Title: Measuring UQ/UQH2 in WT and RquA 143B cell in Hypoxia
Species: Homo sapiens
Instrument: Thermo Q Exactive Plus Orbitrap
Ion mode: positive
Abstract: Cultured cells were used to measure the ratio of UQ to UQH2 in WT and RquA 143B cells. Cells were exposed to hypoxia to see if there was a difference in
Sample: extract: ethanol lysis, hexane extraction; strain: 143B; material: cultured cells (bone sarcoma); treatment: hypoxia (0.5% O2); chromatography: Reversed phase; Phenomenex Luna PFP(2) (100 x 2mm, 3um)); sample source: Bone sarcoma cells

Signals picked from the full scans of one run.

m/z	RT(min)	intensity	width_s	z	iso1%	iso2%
649.634	4.45	2.1e5	4	-	-	-
810.697	4.45	5.0e6	4	1	57	-
630.619	4.45	1.8e6	7	1	46	-
604.605	4.45	7.2e5	3	1	35	-
784.685	4.45	1.4e6	1	1	56	-
793.685	4.45	8.8e5	3	-	-	-
806.654	4.45	4.4e6	3	-	-	-
766.665	4.45	8.3e5	2	1	60	-
823.637	4.45	5.3e5	6	-	-	-
815.628	4.46	1.2e6	6	-	-	-
843.627	4.46	9.1e5	2	-	-	-
600.433	4.46	4.5e5	2	1	32	-
858.691	4.46	4.2e5	3	1	63	-
625.445	4.46	3.1e5	2	1	33	13
622.615	4.46	2.3e5	3	1	40	-
861.639	4.46	2.0e5	2	-	-	-
844.649	4.46	6.1e5	3	-	-	-
861.624	4.46	2.0e5	2	-	-	-
838.628	4.46	5.5e5	6	-	-	-
705.595	4.47	6.2e5	5	-	-	-
804.595	4.47	1.9e5	3	-	-	-
863.673	4.47	4.8e5	5	-	-	-
764.523	4.47	3.3e5	2	-	-	-
845.673	4.47	3.2e5	5	-	-	-
790.625	4.47	1.3e6	6	-	-	-
717.563	4.47	5.0e5	6	-	-	-
801.630	4.47	4.4e5	6	-	-	-
860.604	4.47	3.2e5	6	-	-	-
839.634	4.47	3.0e5	6	-	-	-
781.579	4.47	5.7e6	2	1	65	22
808.579	4.47	3.1e6	3	1	42	-
807.593	4.47	2.9e6	2	-	-	-
772.616	4.47	1.8e6	6	1	46	-
692.559	4.47	1.3e6	6	1	46	-
822.633	4.47	1.1e6	6	-	-	-
771.608	4.47	9.5e5	6	-	-	-
862.631	4.47	4.4e5	6	-	-	-
605.550	4.47	2.8e5	3	-	-	-
866.670	4.47	2.3e5	6	-	-	-
648.631	4.48	4.0e5	4	-	-	-
